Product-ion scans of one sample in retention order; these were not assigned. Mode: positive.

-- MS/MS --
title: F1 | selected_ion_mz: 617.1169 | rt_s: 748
617.118 (999)
223.059 (172)
301.059 (145)
356.057 (113)
357.077 (103)
225.041 (101)
299.058 (93)
304.059 (75)
303.058 (71)
374.102 (71)
211.004 (65)
297.091 (65)
243.058 (63)
91.058 (57)
286.999 (57)
371.105 (54)
224.997 (52)
349.259 (50)

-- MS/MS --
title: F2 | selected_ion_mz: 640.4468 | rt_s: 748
640.443 (999)
173.991 (101)
403.207 (94)
117.088 (74)
557.695 (74)
185.139 (70)
211.041 (70)
632.413 (67)
184.887 (64)
423.013 (64)
153.088 (60)
168.037 (57)
297.280 (57)
232.196 (54)
245.146 (54)
371.252 (54)
545.362 (54)
622.424 (54)

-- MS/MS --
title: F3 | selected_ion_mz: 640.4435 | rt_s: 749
640.442 (999)
215.992 (105)
185.136 (87)
117.092 (82)
203.057 (77)
582.917 (57)
345.037 (52)
243.184 (51)
375.181 (49)
638.763 (49)
115.109 (47)
184.886 (46)
440.799 (42)
173.155 (39)
403.753 (39)
429.110 (38)
295.884 (34)
402.950 (34)

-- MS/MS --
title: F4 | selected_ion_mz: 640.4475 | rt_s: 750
640.440 (999)
173.161 (89)
383.760 (84)
573.907 (84)
470.752 (60)
620.173 (58)
638.549 (58)
243.170 (55)
272.113 (53)
541.408 (53)
138.903 (43)
299.068 (41)
370.260 (41)
324.972 (39)
135.051 (36)
257.175 (34)
609.486 (34)
430.842 (31)

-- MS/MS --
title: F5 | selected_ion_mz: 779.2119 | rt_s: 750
779.210 (999)
777.469 (164)
300.055 (160)
149.057 (155)
357.075 (155)
82.946 (142)
285.004 (129)
455.858 (129)
299.051 (120)
343.007 (115)
228.985 (111)
653.474 (111)
267.001 (107)
281.043 (107)
337.147 (107)
210.015 (102)
299.070 (102)
87.973 (98)

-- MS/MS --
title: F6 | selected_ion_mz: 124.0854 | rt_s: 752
124.085 (999)
83.061 (17)

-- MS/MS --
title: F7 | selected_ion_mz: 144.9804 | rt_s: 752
121.964 (999)
144.981 (388)
131.961 (262)
123.963 (93)

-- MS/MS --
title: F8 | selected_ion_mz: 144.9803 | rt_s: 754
121.965 (999)
131.961 (235)
144.980 (230)
123.963 (111)

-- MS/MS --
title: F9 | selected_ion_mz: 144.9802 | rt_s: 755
121.964 (999)
144.980 (307)
131.959 (180)
123.964 (62)

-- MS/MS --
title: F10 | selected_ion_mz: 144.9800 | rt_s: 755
121.964 (999)
144.980 (350)
123.963 (125)
131.958 (104)

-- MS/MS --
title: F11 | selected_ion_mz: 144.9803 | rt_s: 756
121.964 (999)
144.981 (387)
131.959 (189)
123.964 (135)

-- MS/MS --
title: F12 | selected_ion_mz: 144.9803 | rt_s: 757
121.965 (999)
144.982 (203)
131.960 (171)
123.964 (97)

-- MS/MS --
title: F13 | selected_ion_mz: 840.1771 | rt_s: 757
299.063 (999)
421.261 (975)
286.991 (904)
427.289 (880)
356.064 (785)
215.139 (666)
223.059 (619)
430.082 (595)
274.995 (571)
295.890 (571)
374.090 (571)
454.169 (571)
668.946 (571)
714.151 (571)
173.985 (547)
208.838 (547)
225.059 (547)
360.038 (547)

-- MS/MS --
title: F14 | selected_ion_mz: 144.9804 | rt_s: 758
121.964 (999)
144.981 (338)
131.961 (168)
123.961 (45)

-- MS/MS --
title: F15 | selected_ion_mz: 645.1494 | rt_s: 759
645.152 (999)
356.070 (152)
358.058 (107)
355.061 (100)
642.195 (100)
240.097 (90)
213.112 (85)
328.970 (85)
241.095 (80)
357.067 (80)
618.075 (80)
641.148 (80)
581.111 (77)
308.818 (75)
421.016 (75)
512.970 (67)
641.519 (67)
271.978 (65)

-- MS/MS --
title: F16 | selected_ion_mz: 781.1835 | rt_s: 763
781.190 (999)
356.068 (98)
167.056 (68)
285.006 (68)
299.062 (68)
300.060 (64)
357.074 (60)
301.068 (58)
297.084 (56)
359.017 (54)
355.066 (53)
225.032 (52)
360.027 (48)
521.137 (44)
371.102 (41)
250.006 (39)
613.487 (38)
226.042 (37)

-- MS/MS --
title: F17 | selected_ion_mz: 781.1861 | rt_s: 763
781.187 (999)
371.098 (57)
372.101 (57)
299.061 (49)
373.097 (47)
355.067 (43)
447.122 (37)
300.058 (31)
285.005 (31)
445.115 (31)
225.046 (27)
223.062 (24)
298.085 (23)
357.065 (21)
267.000 (20)
359.028 (19)
207.029 (18)
431.072 (18)

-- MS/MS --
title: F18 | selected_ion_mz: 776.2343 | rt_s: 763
355.070 (999)
299.062 (805)
359.027 (745)
371.101 (706)
285.011 (565)
223.063 (498)
225.041 (473)
281.049 (427)
372.098 (341)
429.089 (302)
446.117 (298)
207.031 (295)
266.997 (270)
445.118 (263)
300.062 (256)
286.009 (226)
503.107 (201)
356.070 (194)

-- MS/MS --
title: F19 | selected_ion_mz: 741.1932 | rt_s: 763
299.059 (999)
359.029 (466)
281.047 (440)
503.109 (416)
301.057 (398)
429.083 (398)
239.095 (368)
167.056 (355)
225.040 (348)
300.058 (309)
415.036 (307)
355.069 (302)
149.044 (287)
341.016 (272)
504.103 (272)
221.081 (270)
430.089 (244)
505.098 (233)

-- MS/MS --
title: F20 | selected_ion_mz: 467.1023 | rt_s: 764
467.097 (999)
348.095 (68)
299.121 (41)
379.171 (41)
425.832 (41)
227.049 (38)
98.981 (36)
429.656 (33)

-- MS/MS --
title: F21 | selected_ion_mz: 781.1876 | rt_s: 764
781.188 (999)
371.099 (64)
372.099 (51)
299.061 (49)
373.097 (43)
223.062 (29)
357.064 (29)
297.084 (29)
355.066 (28)
225.043 (28)
285.006 (26)
301.054 (23)
356.068 (22)
226.040 (22)
446.118 (21)
447.115 (19)
300.061 (18)
445.120 (18)

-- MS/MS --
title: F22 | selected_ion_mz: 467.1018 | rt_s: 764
467.101 (999)
330.108 (35)
300.062 (30)
374.118 (26)
465.010 (26)
290.967 (23)
316.186 (22)
354.099 (22)
400.745 (22)
343.008 (21)
432.080 (21)
118.974 (19)
301.792 (18)
344.998 (15)
451.500 (14)
431.091 (13)

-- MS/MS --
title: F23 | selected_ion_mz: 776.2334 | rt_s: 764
371.101 (999)
299.062 (805)
225.043 (553)
285.009 (529)
223.060 (448)
445.119 (394)
372.101 (335)
355.069 (315)
356.069 (264)
297.081 (238)
359.022 (233)
446.118 (222)
300.062 (219)
429.087 (200)
373.093 (190)
167.053 (181)
503.104 (175)
281.052 (158)

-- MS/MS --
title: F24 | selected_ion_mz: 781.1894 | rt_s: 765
781.190 (999)
299.059 (117)
371.101 (111)
355.065 (77)
373.103 (71)
223.061 (68)
372.103 (62)
446.122 (53)
266.997 (51)
285.010 (44)
360.022 (43)
300.062 (38)
447.114 (38)
301.056 (35)
286.007 (33)
225.047 (32)
357.058 (30)
373.053 (27)

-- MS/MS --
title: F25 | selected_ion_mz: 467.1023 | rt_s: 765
467.102 (999)
286.817 (92)
342.992 (80)
265.975 (66)
270.318 (66)
362.010 (63)
359.031 (60)
427.178 (55)
281.038 (49)
321.233 (46)
149.038 (43)
361.006 (37)

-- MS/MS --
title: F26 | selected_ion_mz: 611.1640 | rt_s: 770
611.165 (999)
340.967 (126)
311.295 (114)
97.064 (111)
490.053 (107)
277.099 (95)
237.050 (92)
355.064 (88)
448.099 (88)
535.269 (88)
324.808 (84)
609.198 (80)
226.041 (76)
591.211 (76)
209.035 (72)
384.742 (72)
575.149 (72)
590.173 (72)

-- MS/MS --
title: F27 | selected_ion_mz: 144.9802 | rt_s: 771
121.964 (999)
144.981 (306)
131.960 (214)
123.963 (149)

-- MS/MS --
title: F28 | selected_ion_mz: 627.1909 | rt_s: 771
627.191 (999)
192.002 (157)
291.122 (157)
373.105 (145)
231.008 (138)
227.044 (122)
286.017 (118)
624.354 (118)
268.974 (114)
241.078 (106)
419.191 (102)
182.977 (98)
358.071 (94)
379.953 (94)
624.656 (94)
225.024 (90)
233.168 (87)
267.018 (83)

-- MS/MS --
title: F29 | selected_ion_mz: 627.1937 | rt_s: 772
627.193 (999)
373.100 (84)
190.904 (65)
225.044 (36)
293.118 (33)
299.064 (33)
357.071 (31)
226.034 (26)
625.247 (25)
452.733 (23)
611.242 (22)
359.041 (19)
596.906 (18)
402.973 (17)
460.695 (17)
208.030 (16)
625.536 (16)
227.037 (15)

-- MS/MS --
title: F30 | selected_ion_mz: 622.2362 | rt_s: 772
225.043 (999)
299.064 (585)
291.124 (459)
227.021 (455)
207.030 (373)
300.076 (339)
622.232 (239)
191.001 (220)
281.051 (220)
371.109 (209)
292.122 (186)
372.094 (175)
235.117 (142)
355.071 (142)
359.011 (138)
225.011 (130)
223.055 (127)
278.168 (123)

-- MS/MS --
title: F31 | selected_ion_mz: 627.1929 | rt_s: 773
627.194 (999)
371.103 (78)
625.229 (75)
227.038 (59)
372.095 (52)
291.123 (48)
293.113 (41)
284.812 (38)
225.048 (31)
293.141 (29)
295.894 (29)
374.111 (28)
259.107 (27)
624.154 (26)
226.040 (24)
301.055 (24)
458.973 (24)
468.003 (24)

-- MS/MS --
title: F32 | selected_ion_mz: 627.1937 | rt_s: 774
627.197 (999)
291.135 (87)
228.020 (78)
360.083 (76)
625.235 (74)
373.099 (72)
293.141 (61)
625.403 (61)
192.899 (55)
371.096 (55)
235.114 (51)
225.034 (49)
375.048 (49)
211.030 (47)
427.225 (47)
606.434 (47)
461.657 (44)
483.336 (44)

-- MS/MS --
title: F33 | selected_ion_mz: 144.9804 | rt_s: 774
121.965 (999)
144.981 (257)
131.960 (197)
123.962 (139)

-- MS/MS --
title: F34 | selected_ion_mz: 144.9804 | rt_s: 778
121.964 (999)
144.981 (261)
131.959 (154)
123.964 (151)

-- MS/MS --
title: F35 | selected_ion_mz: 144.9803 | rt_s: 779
121.965 (999)
144.980 (250)
131.960 (209)
123.964 (141)

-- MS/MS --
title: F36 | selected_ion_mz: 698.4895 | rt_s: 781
698.485 (999)
272.198 (174)
190.902 (90)
361.888 (87)
152.047 (81)
313.136 (81)
239.096 (70)
273.203 (65)
544.376 (65)
182.075 (62)
249.873 (59)
295.897 (59)
289.009 (56)
295.119 (56)
398.247 (56)
503.119 (56)
512.692 (56)
564.387 (56)

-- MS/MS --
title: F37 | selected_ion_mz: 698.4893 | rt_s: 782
698.490 (999)
696.502 (185)
149.040 (166)
243.177 (136)
239.096 (132)
168.036 (113)
187.032 (106)
222.093 (106)
82.950 (102)
207.036 (102)
173.148 (98)
655.903 (98)
299.049 (94)
371.254 (94)
535.782 (94)
326.845 (87)
369.128 (87)
506.308 (75)

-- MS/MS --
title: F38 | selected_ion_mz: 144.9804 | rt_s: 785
121.964 (999)
144.980 (244)
131.958 (130)
123.963 (91)
133.957 (42)

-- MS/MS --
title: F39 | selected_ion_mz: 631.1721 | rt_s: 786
631.172 (999)
226.049 (273)
302.054 (239)
373.099 (236)
223.060 (221)
358.077 (193)
225.043 (184)
297.083 (184)
355.066 (159)
371.104 (153)
372.108 (147)
357.073 (135)
360.026 (135)
287.001 (126)
228.043 (110)
192.139 (107)
299.054 (104)
506.124 (98)

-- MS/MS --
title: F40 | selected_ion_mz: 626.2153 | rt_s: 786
371.098 (999)
225.044 (798)
299.058 (639)
355.067 (561)
223.063 (453)
301.054 (453)
285.007 (426)
357.067 (391)
300.056 (345)
356.062 (345)
207.033 (302)
372.112 (287)
359.018 (271)
445.117 (267)
224.061 (236)
373.097 (228)
281.054 (217)
283.029 (213)

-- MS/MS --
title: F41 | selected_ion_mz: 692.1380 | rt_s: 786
692.139 (999)
373.094 (388)
371.097 (250)
632.171 (239)
355.062 (207)
431.086 (207)
83.060 (197)
268.000 (197)
288.004 (175)
508.519 (175)
560.327 (159)
631.171 (149)
283.038 (144)
284.033 (144)
192.994 (138)
670.478 (138)
225.042 (133)
258.881 (133)

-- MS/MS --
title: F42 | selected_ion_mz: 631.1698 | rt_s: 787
631.170 (999)
371.098 (124)
355.067 (96)
299.062 (83)
223.061 (82)
373.097 (81)
301.061 (80)
300.064 (69)
357.074 (65)
447.110 (65)
226.042 (60)
361.028 (59)
225.044 (58)
375.092 (57)
285.012 (56)
374.094 (52)
448.116 (48)
227.050 (42)

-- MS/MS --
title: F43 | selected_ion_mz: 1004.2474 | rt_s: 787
1004.248 (999)
299.058 (171)
300.057 (166)
285.009 (138)
355.065 (132)
429.087 (132)
371.101 (102)
372.098 (101)
430.092 (101)
359.025 (97)
361.045 (91)
225.039 (85)
356.073 (82)
281.045 (72)
357.082 (57)
373.105 (57)
446.135 (57)
241.087 (52)

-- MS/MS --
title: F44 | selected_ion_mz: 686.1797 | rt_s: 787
355.070 (999)
371.100 (824)
225.044 (714)
223.064 (555)
299.057 (529)
285.010 (440)
297.085 (355)
266.997 (335)
356.058 (320)
207.031 (315)
373.104 (265)
357.063 (260)
281.051 (210)
283.026 (200)
284.029 (200)
209.013 (195)
235.163 (190)
227.025 (180)

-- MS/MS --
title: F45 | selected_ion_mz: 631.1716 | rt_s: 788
631.170 (999)
373.103 (306)
223.062 (223)
480.763 (223)
584.861 (170)
587.565 (145)
293.101 (136)
355.071 (126)
374.105 (126)
357.063 (121)
104.993 (116)
226.054 (112)
606.939 (107)
224.068 (102)
227.022 (102)
267.998 (102)
269.001 (102)
225.042 (97)

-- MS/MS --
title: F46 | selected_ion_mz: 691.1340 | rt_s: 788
691.131 (999)
225.042 (257)
356.070 (222)
226.041 (206)
223.065 (198)
372.099 (192)
285.009 (164)
299.069 (150)
357.065 (150)
301.055 (125)
373.092 (123)
300.061 (109)
361.032 (107)
355.067 (97)
268.003 (95)
284.032 (95)
431.092 (95)
281.046 (93)

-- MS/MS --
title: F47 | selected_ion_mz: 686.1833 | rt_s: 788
299.060 (999)
371.099 (807)
225.041 (782)
223.064 (497)
355.065 (465)
297.080 (422)
356.070 (275)
372.101 (237)
285.012 (230)
283.035 (220)
208.032 (212)
281.050 (207)
285.026 (205)
266.996 (200)
226.037 (182)
357.066 (145)
373.104 (142)
207.032 (140)

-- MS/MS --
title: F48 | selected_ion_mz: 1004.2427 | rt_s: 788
1004.250 (999)
355.072 (355)
299.059 (200)
357.061 (189)
225.038 (186)
371.097 (180)
285.009 (171)
360.027 (152)
241.092 (150)
445.116 (143)
359.031 (141)
429.094 (118)
356.071 (114)
281.047 (105)
286.006 (100)
283.026 (96)
302.060 (91)
301.065 (80)

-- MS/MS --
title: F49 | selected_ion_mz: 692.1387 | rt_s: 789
692.139 (999)
301.063 (165)
299.081 (147)
357.065 (141)
373.100 (125)
266.995 (123)
226.044 (112)
227.034 (98)
223.060 (94)
224.066 (78)
371.098 (74)
225.038 (73)
356.076 (73)
689.465 (71)
358.066 (67)
372.095 (63)
250.986 (62)
688.468 (58)

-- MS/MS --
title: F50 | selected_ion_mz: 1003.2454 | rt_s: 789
1003.243 (999)
299.062 (472)
371.102 (217)
356.074 (197)
372.105 (187)
359.030 (176)
429.086 (176)
285.008 (172)
300.063 (172)
225.040 (166)
445.117 (146)
239.099 (135)
430.096 (129)
446.112 (125)
355.066 (117)
431.081 (100)
301.065 (98)
503.107 (98)

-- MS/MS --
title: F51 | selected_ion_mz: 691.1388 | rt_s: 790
691.139 (999)
225.041 (218)
357.068 (168)
371.102 (156)
297.079 (146)
355.070 (139)
373.099 (133)
356.073 (122)
223.062 (99)
190.903 (85)
299.063 (85)
224.066 (83)
281.049 (79)
287.000 (75)
300.065 (75)
209.015 (73)
227.046 (72)
372.105 (71)

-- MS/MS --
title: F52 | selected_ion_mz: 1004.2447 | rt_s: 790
1004.255 (999)
371.098 (522)
225.044 (279)
373.089 (255)
374.098 (243)
299.057 (223)
300.060 (219)
372.096 (215)
447.116 (215)
149.045 (194)
359.030 (194)
226.043 (186)
356.066 (174)
284.032 (162)
341.022 (162)
503.115 (162)
361.021 (154)
223.065 (150)

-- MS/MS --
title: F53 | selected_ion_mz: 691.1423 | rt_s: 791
691.141 (999)
223.062 (222)
225.044 (209)
299.077 (172)
300.062 (146)
356.069 (122)
371.097 (109)
115.115 (107)
190.899 (106)
355.064 (104)
297.082 (98)
290.826 (70)
298.866 (69)
426.974 (65)
431.100 (65)
224.066 (63)
357.064 (61)
223.034 (57)

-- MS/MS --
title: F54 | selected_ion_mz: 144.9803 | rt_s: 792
121.964 (999)
144.981 (471)
131.961 (271)
123.962 (93)

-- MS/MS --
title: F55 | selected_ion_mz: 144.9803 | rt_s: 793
121.965 (999)
144.981 (276)
131.959 (183)
123.963 (76)

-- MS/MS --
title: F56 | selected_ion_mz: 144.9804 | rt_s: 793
121.965 (999)
144.980 (276)
131.960 (138)
123.964 (55)

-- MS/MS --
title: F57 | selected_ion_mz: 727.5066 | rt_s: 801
727.512 (999)
725.036 (126)
725.835 (94)
685.432 (65)
253.133 (61)
400.732 (61)
688.968 (61)
306.044 (54)
725.479 (54)
262.040 (51)
224.066 (47)
365.109 (44)
411.849 (44)
152.966 (42)
190.900 (42)
251.090 (42)
344.974 (42)
361.189 (42)

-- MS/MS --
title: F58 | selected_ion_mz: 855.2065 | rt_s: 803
855.206 (999)
371.102 (179)
355.067 (120)
225.042 (104)
299.061 (95)
373.097 (90)
372.101 (86)
356.068 (84)
445.118 (68)
223.062 (63)
357.069 (61)
447.118 (55)
285.009 (51)
267.000 (48)
446.119 (39)
430.086 (38)
301.055 (35)
359.033 (34)

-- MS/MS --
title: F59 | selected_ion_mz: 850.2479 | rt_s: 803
355.068 (999)
299.061 (868)
371.102 (794)
225.042 (637)
359.028 (594)
285.009 (497)
372.101 (466)
445.117 (298)
429.087 (269)
357.069 (267)
446.122 (255)
373.097 (252)
356.070 (237)
281.051 (225)
223.064 (220)
297.076 (218)
287.011 (190)
360.027 (182)

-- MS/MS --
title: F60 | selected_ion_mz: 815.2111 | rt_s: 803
355.071 (999)
299.057 (684)
239.090 (446)
149.043 (352)
359.031 (261)
503.106 (238)
344.982 (225)
285.013 (218)
283.029 (208)
430.084 (201)
225.039 (188)
579.131 (151)
221.085 (148)
91.056 (144)
268.003 (144)
356.059 (144)
281.050 (124)
357.075 (121)

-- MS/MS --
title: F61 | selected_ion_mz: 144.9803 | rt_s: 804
121.964 (999)
144.980 (202)
131.961 (135)
123.962 (64)

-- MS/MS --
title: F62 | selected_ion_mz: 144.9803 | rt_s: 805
121.964 (999)
144.981 (195)
131.959 (192)
123.964 (104)

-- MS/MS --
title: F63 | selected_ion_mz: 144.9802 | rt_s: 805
121.964 (999)
144.980 (211)
131.960 (188)

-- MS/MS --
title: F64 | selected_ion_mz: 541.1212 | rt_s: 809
541.120 (999)
299.061 (121)
417.031 (100)
346.971 (78)
283.047 (77)
302.065 (63)
167.061 (61)
207.023 (61)
268.978 (57)
301.066 (57)
500.369 (57)
225.047 (55)
522.139 (55)
282.272 (48)
326.978 (48)
148.065 (42)
165.035 (42)
210.073 (42)

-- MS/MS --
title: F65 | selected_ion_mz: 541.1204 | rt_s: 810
541.120 (999)
301.060 (94)
299.071 (56)
521.133 (55)
538.165 (51)
167.055 (50)
302.056 (39)
300.063 (34)
505.105 (33)
283.043 (32)
506.110 (31)
417.039 (24)
241.098 (22)
239.092 (20)
369.035 (20)
226.043 (17)
225.046 (17)
328.974 (17)

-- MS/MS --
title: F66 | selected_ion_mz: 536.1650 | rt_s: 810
299.060 (999)
300.059 (442)
503.104 (363)
149.042 (321)
281.047 (285)
167.054 (237)
504.107 (205)
519.143 (157)
344.974 (155)
520.133 (131)
283.033 (124)
415.038 (124)
223.065 (122)
225.038 (119)
168.058 (117)
301.062 (110)
326.965 (105)
267.001 (97)

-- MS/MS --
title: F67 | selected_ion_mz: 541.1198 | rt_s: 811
541.120 (999)
301.059 (83)
300.061 (67)
505.105 (58)
521.141 (43)
299.059 (41)
283.048 (26)
538.166 (26)
149.040 (24)
281.053 (24)
167.056 (16)
302.057 (16)
361.018 (16)
328.971 (15)
506.105 (14)
507.100 (14)
522.133 (14)
416.033 (13)

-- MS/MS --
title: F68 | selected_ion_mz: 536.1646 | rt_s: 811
299.058 (999)
149.041 (382)
300.059 (363)
281.050 (323)
344.976 (319)
503.109 (287)
415.032 (163)
519.131 (153)
301.060 (131)
520.132 (131)
225.039 (126)
504.105 (119)
283.028 (104)
239.098 (99)
356.071 (83)
221.083 (79)
223.069 (75)
167.055 (74)

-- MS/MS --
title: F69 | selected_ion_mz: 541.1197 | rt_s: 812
541.120 (999)
301.062 (87)
505.105 (73)
149.044 (54)
300.053 (48)
169.048 (46)
417.033 (37)
167.055 (37)
299.059 (35)
538.179 (27)
418.031 (26)
521.143 (26)
346.977 (25)
506.109 (25)
539.156 (24)
282.295 (22)
283.057 (22)
210.974 (21)

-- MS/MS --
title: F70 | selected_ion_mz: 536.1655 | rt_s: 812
299.062 (999)
503.106 (505)
225.041 (280)
281.052 (257)
520.142 (204)
504.100 (195)
519.148 (161)
282.285 (152)
342.021 (140)
344.980 (135)
301.054 (119)
149.046 (117)
283.281 (113)
359.043 (108)
167.056 (103)
283.050 (99)
359.022 (99)
239.091 (96)

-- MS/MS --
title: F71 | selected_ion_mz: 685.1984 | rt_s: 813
359.028 (999)
239.092 (569)
355.064 (520)
429.078 (475)
299.062 (350)
225.046 (339)
361.023 (260)
226.033 (226)
268.977 (200)
342.992 (200)
221.087 (196)
430.084 (196)
149.043 (192)
267.001 (162)
286.010 (162)
356.065 (136)
178.021 (132)
301.067 (132)

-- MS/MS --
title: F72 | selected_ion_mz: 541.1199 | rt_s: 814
541.115 (999)
282.276 (125)
147.065 (121)
215.998 (109)
168.062 (100)
210.083 (100)
266.803 (97)
149.037 (85)
284.039 (85)
300.054 (82)
281.062 (79)
301.052 (79)
361.019 (76)
538.479 (76)
522.129 (67)
151.008 (64)
209.015 (64)
344.957 (64)

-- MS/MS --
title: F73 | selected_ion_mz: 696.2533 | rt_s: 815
225.041 (999)
299.064 (337)
291.122 (318)
281.051 (245)
696.251 (191)
355.069 (169)
265.017 (165)
371.089 (165)
267.003 (162)
268.975 (162)
190.899 (159)
209.009 (159)
226.038 (150)
359.027 (143)
292.128 (115)
300.060 (111)
373.082 (111)
445.114 (108)

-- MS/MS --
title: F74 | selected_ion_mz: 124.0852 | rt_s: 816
124.085 (999)
83.058 (28)
97.070 (15)
110.942 (15)
82.937 (15)

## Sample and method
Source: Citrus sinensis
Acquired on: maXis 4G
Sample: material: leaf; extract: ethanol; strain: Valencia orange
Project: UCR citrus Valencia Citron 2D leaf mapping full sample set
